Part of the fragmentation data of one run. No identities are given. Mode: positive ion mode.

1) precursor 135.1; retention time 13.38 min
strong (>30%): 120.1 121.1
medium (5-30%): 60.3 92.1 93.1 98.0 102.0 104.1 106.1 108.0 118.1 122.1 122.9 125.0

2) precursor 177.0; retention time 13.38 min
strong (>30%): 122.9 141.0 157.0 159.0 169.0 177.0
medium (5-30%): 86.5 91.5 91.9 101.9 107.1 116.9 118.0 118.9 119.1 121.0 121.0 125.9 127.0 132.1 132.9 132.9 134.9 138.9 139.0 143.0 152.0 158.0 159.1 160.0 160.1 161.0 161.8 167.9 171.0 175.0

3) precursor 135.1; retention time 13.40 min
strong (>30%): 120.1 121.1
medium (5-30%): 92.1 93.1 106.1 116.9 118.9 119.1 120.8 121.2 122.1 122.6 124.1 126.0 132.9 134.9

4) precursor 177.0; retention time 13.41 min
strong (>30%): 101.9 121.0 122.9 141.0 159.0 177.0
medium (5-30%): 89.0 90.5 92.9 103.6 113.0 114.0 114.9 115.2 116.9 119.0 120.0 120.9 121.6 134.1 135.1 138.9 139.0 142.0 147.0 151.0 154.0 154.9 157.0 160.0 161.1 169.0 172.9 173.0 174.5 175.0

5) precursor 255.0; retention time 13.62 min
strong (>30%): 198.9 200.9 216.9 235.0 237.0 253.0
medium (5-30%): 99.1 133.9 146.0 147.9 149.9 158.9 160.9 165.9 168.9 177.9 183.9 185.9 192.0 194.9 199.9 201.0 209.0 210.9 211.9 212.9 213.5 216.4 217.9 218.9 219.9 230.9 231.9 236.0 248.9 255.0

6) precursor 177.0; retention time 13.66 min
strong (>30%): 123.0 141.0 159.0 177.0
medium (5-30%): 98.0 102.1 113.0 116.0 117.9 121.0 124.0 130.0 134.9 135.1 139.0 139.9 141.1 142.0 143.0 143.0 145.5 147.0 151.0 157.0 158.0 159.1 159.1 160.3 161.0 161.7 162.9 166.9 168.9 169.0 175.0
weak (<5%): 161.3

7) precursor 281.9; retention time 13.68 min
strong (>30%): 237.9 242.9 263.9
medium (5-30%): 128.9 147.9 153.0 170.9 175.0 176.4 178.9 185.9 191.9 198.9 200.9 203.9 213.9 222.9 224.4 224.9 227.9 228.0 230.9 236.9 239.4 239.9 241.9 245.9 248.9 252.9 255.9 260.9 263.0 268.9 270.4 270.9 277.9

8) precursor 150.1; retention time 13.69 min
strong (>30%): 120.1 134.1 135.1
medium (5-30%): 106.1 107.1 118.1 136.1 150.1
weak (<5%): 89.5 91.1 95.1 104.0 107.1 108.1 116.9 117.1 119.1 122.1 134.9 137.3 148.1

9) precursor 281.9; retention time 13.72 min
strong (>30%): 227.9 263.9 269.9
medium (5-30%): 95.1 177.0 186.9 198.9 200.4 201.5 202.1 204.4 207.1 209.9 212.9 218.4 218.9 221.9 222.4 222.9 226.9 228.1 233.9 234.9 236.0 243.9 244.9 245.9 252.4 254.9 255.2 258.9 260.9 262.9 264.9 270.9 281.9

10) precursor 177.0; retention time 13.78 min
strong (>30%): 122.9 139.0 141.0 151.0 159.0 177.0
medium (5-30%): 59.6 95.1 102.0 116.0 116.9 120.0 121.0 121.1 123.9 124.9 131.0 132.0 134.9 136.0 139.9 142.0 150.9 152.9 157.0 157.0 157.0 158.0 158.0 160.0 167.0 169.0 171.9 175.0 176.9 177.0

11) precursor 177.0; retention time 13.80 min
strong (>30%): 121.0 122.9 139.0 141.0 157.0 159.0 177.0
medium (5-30%): 102.0 116.9 117.9 123.9 124.9 127.0 130.9 132.0 134.0 134.9 137.1 140.0 141.1 141.2 142.0 143.0 143.1 151.0 161.0 165.7 167.0 168.9 169.0 169.9 173.0 175.0
weak (<5%): 103.0 141.0 154.8

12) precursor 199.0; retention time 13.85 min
strong (>30%): 139.0 153.0 157.0 159.0 175.0
medium (5-30%): 96.9 98.5 114.0 115.0 116.0 116.9 120.9 123.0 123.0 124.0 128.9 133.0 134.9 135.5 140.0 141.0 142.0 143.0 152.5 154.0 154.0 158.0 161.0 165.0 169.0 171.0 176.0 177.0 178.0 183.0 183.9

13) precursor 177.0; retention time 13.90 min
strong (>30%): 121.0 122.9 141.0 157.0 159.0 177.0
medium (5-30%): 85.9 87.9 98.0 102.0 122.0 122.0 123.9 124.9 125.0 133.0 133.9 136.1 139.0 140.0 140.9 142.0 142.1 143.0 151.0 152.0 152.9 153.0 155.0 158.0 158.0 160.0 161.0 169.0 170.0 175.0

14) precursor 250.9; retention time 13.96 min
strong (>30%): 198.9 216.9 230.9 234.9
medium (5-30%): 146.9 158.9 165.9 167.9 168.9 170.9 173.9 176.9 176.9 177.9 181.0 181.1 186.9 187.9 191.9 194.9 195.0 195.9 201.4 201.9 208.4 208.9 210.0 213.1 214.9 215.4 217.0 221.9 232.1 233.2 239.4 239.9

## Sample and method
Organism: Acropora yongei
Mass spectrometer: maXis
Study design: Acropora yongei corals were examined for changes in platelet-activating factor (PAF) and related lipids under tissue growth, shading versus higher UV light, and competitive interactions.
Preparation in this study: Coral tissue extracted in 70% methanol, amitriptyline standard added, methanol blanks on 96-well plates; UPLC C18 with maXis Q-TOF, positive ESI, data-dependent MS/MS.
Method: C18 UPLC, positive ESI, maXis Q-TOF
Material: coral tissue extract
Extract: 70% methanol
Dataset: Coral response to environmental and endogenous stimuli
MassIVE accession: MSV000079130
